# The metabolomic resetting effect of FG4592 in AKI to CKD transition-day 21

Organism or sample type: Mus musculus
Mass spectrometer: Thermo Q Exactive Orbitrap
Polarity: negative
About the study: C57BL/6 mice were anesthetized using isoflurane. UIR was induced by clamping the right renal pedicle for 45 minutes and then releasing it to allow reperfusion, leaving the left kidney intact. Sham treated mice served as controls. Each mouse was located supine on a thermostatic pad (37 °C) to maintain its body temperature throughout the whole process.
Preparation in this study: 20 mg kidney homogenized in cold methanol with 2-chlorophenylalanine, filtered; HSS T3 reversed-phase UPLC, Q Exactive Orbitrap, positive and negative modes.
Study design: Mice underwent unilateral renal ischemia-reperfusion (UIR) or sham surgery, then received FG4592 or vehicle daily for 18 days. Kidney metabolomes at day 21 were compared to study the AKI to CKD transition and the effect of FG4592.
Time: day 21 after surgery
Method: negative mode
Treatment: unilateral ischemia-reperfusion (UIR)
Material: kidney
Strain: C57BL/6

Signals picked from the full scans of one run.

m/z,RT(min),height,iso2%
468.780,11.75,1.9e5,-
126.030,11.76,2.0e5,-
125.899,11.76,4.9e4,-
443.136,11.76,4.2e4,-
426.146,11.78,2.2e5,-
418.178,11.78,1.0e5,-
119.946,11.78,7.8e4,-
135.893,11.79,8.2e5,-
152.034,11.79,3.8e5,-
283.068,11.79,6.8e4,-
142.923,11.80,2.4e5,-
293.176,11.80,1.8e5,-
251.165,11.80,1.1e5,-
360.110,11.83,3.1e5,-
297.113,11.83,2.1e5,-
333.091,11.83,1.1e5,-
308.993,11.83,9.7e4,-
515.123,11.83,6.3e4,-
195.905,11.84,3.7e5,-
192.911,11.84,1.5e5,-
161.035,11.84,7.9e4,-
389.198,11.84,7.4e4,-
376.217,11.84,4.3e4,-
148.042,11.85,7.3e5,-
112.998,11.85,2.0e5,-
156.029,11.85,3.8e4,-
253.181,11.86,6.8e4,-
146.965,11.87,5.2e5,-
267.128,11.87,4.3e4,-
119.024,11.87,4.0e4,-
118.050,11.89,4.6e5,-
142.923,11.89,2.8e5,-
154.050,11.89,7.8e4,-
235.953,11.89,3.6e4,-
135.970,11.90,4.5e5,-
542.338,11.90,5.1e4,-
256.192,11.90,1.2e5,-
118.050,11.91,3.9e5,-
191.055,11.91,6.8e4,-
391.286,11.91,5.3e4,-
122.023,11.92,4.1e5,-
255.197,11.92,4.4e4,-
134.046,11.93,6.9e5,-
313.239,11.93,5.5e4,-
265.145,11.93,3.9e4,-
437.291,11.93,3.9e4,-
153.066,11.94,3.6e4,-
115.039,11.95,1.3e5,-
124.039,11.96,3.3e5,-
239.165,11.96,1.7e5,-
465.227,11.96,4.7e4,-
411.243,11.96,3.5e4,-
418.178,11.97,1.6e5,-
125.899,11.97,6.0e4,-
227.165,11.97,4.7e4,-
273.884,11.97,4.6e4,-
87.007,11.98,3.8e5,-
322.095,11.98,4.9e4,-
135.893,11.99,8.5e5,-
136.998,11.99,5.6e5,-
294.208,11.99,1.1e5,-
332.191,11.99,5.8e4,-
277.145,12.01,2.3e5,-
102.026,12.01,1.0e5,-
363.214,12.02,2.3e5,-
336.195,12.02,2.1e5,-
346.224,12.02,1.8e5,-
159.065,12.02,1.3e5,-
249.117,12.02,1.2e5,-
270.208,12.02,1.1e5,-
201.906,12.02,9.9e4,-
269.094,12.02,5.0e4,-
118.050,12.04,5.1e5,-
142.050,12.04,4.3e5,-
124.039,12.05,3.9e5,-
130.050,12.05,3.0e5,-
145.049,12.05,1.7e5,-
102.018,12.05,1.1e5,-
333.208,12.05,6.6e4,-
374.958,12.06,4.6e4,-
381.265,12.06,4.4e4,-
218.950,12.06,3.7e4,-
174.055,12.06,3.4e4,-
135.970,12.07,4.8e5,-
125.899,12.07,5.7e4,-
335.224,12.07,4.3e4,-
133.922,12.07,3.7e4,-
285.208,12.08,6.4e4,-
114.935,12.08,4.9e4,-
414.187,12.09,9.4e4,-
391.214,12.10,7.7e5,-
381.232,12.10,2.3e5,-
335.153,12.10,1.2e5,-
671.314,12.10,1.0e5,-
408.204,12.10,8.2e4,-
311.223,12.10,6.8e4,-
258.154,12.10,5.0e4,-
145.998,12.10,4.2e4,-
162.030,12.10,3.9e4,-
179.034,12.10,3.6e4,-
